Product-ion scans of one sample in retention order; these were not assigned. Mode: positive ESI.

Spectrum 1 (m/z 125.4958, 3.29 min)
m/z;RelativeIntensity
62.9287;100
64.9269;46
65.0380;9
67.0537;18
69.0691;13
71.0486;9
73.0276;10
77.0384;28
79.0539;13
80.0520;9
81.0691;16
87.0434;11
89.0597;26
90.9754;9
91.0535;24
93.0700;9
95.0846;9
105.0689;9

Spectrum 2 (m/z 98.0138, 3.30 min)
m/z;RelativeIntensity
62.9285;100
64.9270;42
65.0377;11
67.0537;22
69.0696;12
70.0648;10
71.0486;11
73.0275;11
77.0380;36
79.0529;15
81.0690;15
83.0486;5
87.0438;9
89.0592;16
90.9755;10
91.0536;16
93.0691;8
95.0841;13

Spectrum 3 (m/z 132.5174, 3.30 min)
m/z;RelativeIntensity
62.9287;100
64.9267;39
67.0539;20
69.0688;10
70.0652;9
71.0486;12
73.0282;15
77.0381;27
79.0538;14
81.0688;14
87.0432;11
89.0595;22
90.9757;11
91.0530;20
93.0692;9
95.0849;12
109.0651;7
123.0792;8

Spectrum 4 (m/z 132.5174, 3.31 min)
m/z;RelativeIntensity
62.9288;100
64.9265;44
65.0385;15
67.0534;15
69.0703;13
72.9361;10
73.0639;11
77.0382;30
79.0537;27
81.0697;15
84.0815;9
87.0436;14
89.0583;28
90.9756;14
91.0532;17
93.0698;11
95.0843;13
123.0803;10

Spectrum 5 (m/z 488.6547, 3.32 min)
m/z;RelativeIntensity
62.9285;100
64.9268;52
65.0375;11
67.0542;12
69.0697;11
71.0488;12
73.0284;17
77.0382;38
79.0538;20
81.0699;17
87.0436;11
89.0591;18
91.0539;20
93.0684;9
95.0854;15
105.0693;14
119.0830;9
123.0803;11

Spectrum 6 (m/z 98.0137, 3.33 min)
m/z;RelativeIntensity
62.9285;100
64.9267;42
65.0375;15
67.0533;29
69.0336;9
69.0690;11
70.0651;9
71.0483;12
72.0808;7
73.0284;14
77.0382;40
79.0539;19
80.0503;8
81.0694;15
85.0280;8
87.0431;17
89.0591;21
91.0535;19

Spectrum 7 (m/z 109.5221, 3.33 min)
m/z;RelativeIntensity
62.9287;100
64.9263;36
67.0536;28
69.0701;12
70.0652;9
71.0489;8
72.9367;8
77.0379;34
79.0537;16
81.0685;15
87.0434;12
89.0593;28
90.9756;14
91.0540;19
93.0690;15
95.0855;9
102.0903;8
105.0688;12

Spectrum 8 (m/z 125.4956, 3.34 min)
m/z;RelativeIntensity
62.9286;100
64.9265;42
65.0385;14
67.0538;25
69.0692;14
71.0483;12
73.0285;12
77.0384;34
79.0534;18
81.0689;15
87.0437;12
89.0595;29
90.9765;13
91.0534;23
93.0685;16
95.0848;10
99.0439;9
105.0684;9

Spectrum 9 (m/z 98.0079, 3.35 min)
m/z;RelativeIntensity
62.9287;100
64.9268;42
65.0384;12
67.0533;19
69.0689;6
70.0652;10
71.0488;12
73.0281;10
77.0382;27
79.0535;16
80.0512;8
81.0689;15
87.0436;13
89.0588;21
90.9757;8
91.0536;25
93.0698;8
95.0850;10

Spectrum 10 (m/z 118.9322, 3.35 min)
m/z;RelativeIntensity
62.9287;100
64.9270;41
65.0380;8
67.0541;21
69.0698;11
70.0650;8
71.0485;10
73.0281;15
77.0377;28
79.0540;19
81.0703;20
83.0835;7
87.0434;16
89.0590;26
90.9759;11
91.0532;17
95.0840;9
105.0697;10

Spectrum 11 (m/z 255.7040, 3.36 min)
m/z;RelativeIntensity
62.9285;100
64.9271;45
65.0379;10
67.0536;23
70.0642;8
71.0487;14
73.0278;11
77.0379;25
79.0537;20
81.0693;13
87.0434;12
89.0594;26
91.0543;23
93.0698;10
95.0852;7
97.0641;7
107.0856;8
123.0804;10

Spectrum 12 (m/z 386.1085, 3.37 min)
m/z;RelativeIntensity
62.9286;100
64.9269;45
65.0379;12
67.0535;26
69.0693;10
70.0651;9
73.0277;10
77.0380;31
79.0542;18
80.0527;10
81.0695;17
87.0436;14
89.0589;24
90.9755;9
91.0534;17
95.0854;9
105.0684;12
123.0803;12

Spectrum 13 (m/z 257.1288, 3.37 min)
m/z;RelativeIntensity
62.9286;100
64.9267;36
65.0383;13
67.0541;17
69.0694;9
70.0650;8
71.0494;9
73.0275;10
77.0380;29
79.0536;15
81.0690;14
87.0432;8
89.0594;23
90.9750;10
91.0538;19
95.0839;8
105.0694;10
133.0849;8

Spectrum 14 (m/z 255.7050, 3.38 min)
m/z;RelativeIntensity
62.9286;100
64.9266;38
65.0382;14
67.0535;17
69.0341;9
69.0698;13
71.0483;9
73.0280;17
77.0381;32
79.0531;21
81.0693;18
87.0444;14
89.0594;22
90.9761;9
91.0531;21
93.0693;10
95.0848;12
105.0689;10

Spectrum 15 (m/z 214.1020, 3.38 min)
m/z;RelativeIntensity
62.9284;100
64.9270;38
65.0379;8
67.0540;22
69.0698;12
71.0492;16
73.0281;10
77.0384;31
79.0533;13
81.0690;12
84.0804;7
87.0437;17
89.0590;20
90.9760;8
91.0539;20
93.0682;8
95.0844;9
133.0846;8

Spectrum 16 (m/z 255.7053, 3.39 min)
m/z;RelativeIntensity
62.9285;100
64.9267;38
65.0380;14
67.0540;16
70.0636;11
71.0491;11
73.0286;12
77.0379;34
79.0539;12
81.0688;15
87.0433;11
89.0591;23
90.9767;9
91.0534;20
95.0851;9
105.0688;12
121.1002;9
123.0800;10

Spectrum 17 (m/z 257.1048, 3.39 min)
m/z;RelativeIntensity
62.9226;100
64.9209;44
65.0320;9
67.0479;14
68.0427;8
69.0628;11
73.0211;11
77.0310;27
79.0465;17
80.0455;7
81.0621;13
89.0516;27
91.0453;20
95.0757;9
97.0558;10
105.0591;10
123.0680;12
133.0719;8

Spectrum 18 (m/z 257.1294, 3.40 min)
m/z;RelativeIntensity
62.9286;100
64.9267;38
65.0385;11
67.0537;19
69.0699;11
71.0479;9
73.0274;10
77.0381;33
79.0539;14
81.0694;13
87.0426;12
89.0596;21
90.9769;9
91.0536;20
93.0688;12
95.0850;9
105.0692;9
123.0796;8

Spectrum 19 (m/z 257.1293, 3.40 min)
m/z;RelativeIntensity
62.9287;100
64.9269;47
65.0377;8
67.0542;22
69.0691;15
70.0649;10
71.0496;16
73.0275;10
77.0380;29
79.0540;16
81.0696;13
84.0806;9
87.0432;8
89.0597;20
91.0536;22
93.0694;10
105.0695;8
123.0803;9

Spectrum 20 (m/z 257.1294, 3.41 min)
m/z;RelativeIntensity
62.9287;100
64.9269;42
65.0380;8
67.0533;17
69.0691;9
71.0490;7
73.0284;8
77.0387;22
79.0545;13
81.0692;16
87.0441;13
89.0594;18
90.9763;8
91.0541;20
93.0686;11
95.0856;12
105.0695;8
133.0851;8

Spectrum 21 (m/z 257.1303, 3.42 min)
m/z;RelativeIntensity
62.9287;100
64.9267;44
65.0374;13
67.0536;25
69.0700;14
70.0651;13
71.0489;11
73.0280;16
77.0384;30
79.0542;22
81.0696;19
87.0430;18
89.0593;18
90.9762;10
91.0539;23
93.0688;14
95.0850;10
105.0693;12

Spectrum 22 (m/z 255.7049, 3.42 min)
m/z;RelativeIntensity
62.9285;100
64.9272;43
65.0379;15
67.0539;21
69.0700;13
71.0483;14
77.0383;32
79.0531;20
81.0691;23
87.0432;19
89.0590;26
90.9754;16
91.0542;23
93.0697;13
95.0846;11
97.0644;9
119.0845;13
123.0791;11

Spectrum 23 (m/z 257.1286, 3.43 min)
m/z;RelativeIntensity
62.9285;100
64.9267;42
65.0376;11
67.0536;21
69.0703;10
71.0492;13
72.9360;10
73.0278;13
77.0382;31
79.0540;21
81.0695;17
87.0441;11
89.0592;24
90.9758;10
91.0539;26
93.0689;13
95.0843;8
105.0695;15

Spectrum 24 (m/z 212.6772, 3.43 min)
m/z;RelativeIntensity
62.9289;100
64.9270;46
65.0386;13
67.0537;21
69.0696;10
71.0495;12
73.0282;14
77.0379;27
79.0537;18
81.0694;13
87.0436;12
89.0591;26
91.0539;22
93.0698;12
95.0843;14
105.0690;14
123.0808;17
133.0842;10

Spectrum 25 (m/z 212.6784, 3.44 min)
m/z;RelativeIntensity
62.9287;100
64.9267;44
65.0381;13
67.0538;16
70.0645;13
73.0278;11
77.0383;28
79.0540;13
81.0696;13
84.0803;11
87.0439;12
89.0590;29
90.9762;10
91.0537;23
93.0694;11
95.0847;11
97.0644;10
105.0697;11

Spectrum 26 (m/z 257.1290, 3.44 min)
m/z;RelativeIntensity
62.9287;100
64.9269;38
65.0376;13
67.0536;26
69.0692;14
71.0488;9
77.0384;26
79.0539;16
81.0694;17
87.0438;10
89.0588;25
91.0540;18
93.0674;9
95.0848;11
105.0680;8
119.0850;9
121.1002;9
123.0808;11

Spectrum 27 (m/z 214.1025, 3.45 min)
m/z;RelativeIntensity
62.9287;100
64.9268;45
67.0534;22
69.0697;11
70.0650;12
71.0493;10
77.0381;27
79.0539;21
81.0700;17
87.0435;14
89.0587;29
90.9766;13
91.0538;27
93.0686;10
95.0856;10
102.0916;9
107.0845;10
123.0792;13

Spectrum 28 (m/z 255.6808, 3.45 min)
m/z;RelativeIntensity
62.9231;100
64.9210;43
65.0326;14
67.0478;19
69.0633;12
70.0590;12
71.0427;12
73.0209;9
77.0313;24
79.0464;19
80.0451;10
81.0620;17
87.0359;16
89.0511;26
91.0455;22
93.0602;11
105.0592;11
133.0739;11

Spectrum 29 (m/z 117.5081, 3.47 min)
m/z;RelativeIntensity
62.9285;100
64.9264;43
65.0375;10
67.0537;15
69.0695;11
70.0651;7
71.0488;10
73.0280;13
77.0381;33
79.0542;15
80.0534;10
81.0692;16
87.0433;9
89.0591;17
90.9757;8
91.0533;18
95.0853;12
105.0698;10

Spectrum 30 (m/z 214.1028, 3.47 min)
m/z;RelativeIntensity
62.9286;100
64.9268;41
65.0379;12
67.0538;20
69.0696;12
71.0481;13
73.0277;10
77.0379;28
79.0539;15
80.0523;9
81.0694;20
87.0439;12
89.0590;24
90.9756;8
91.0538;19
93.0686;9
105.0692;9
107.0845;11

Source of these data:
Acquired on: 6540 Q-TOF LC/MS
Preparation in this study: Purified toxin standards analysed by reverse-phase LC-MS/MS on an Agilent 6540 Q-TOF.
Sample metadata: material: azaspiracid AZA-5; run type: standard
Title: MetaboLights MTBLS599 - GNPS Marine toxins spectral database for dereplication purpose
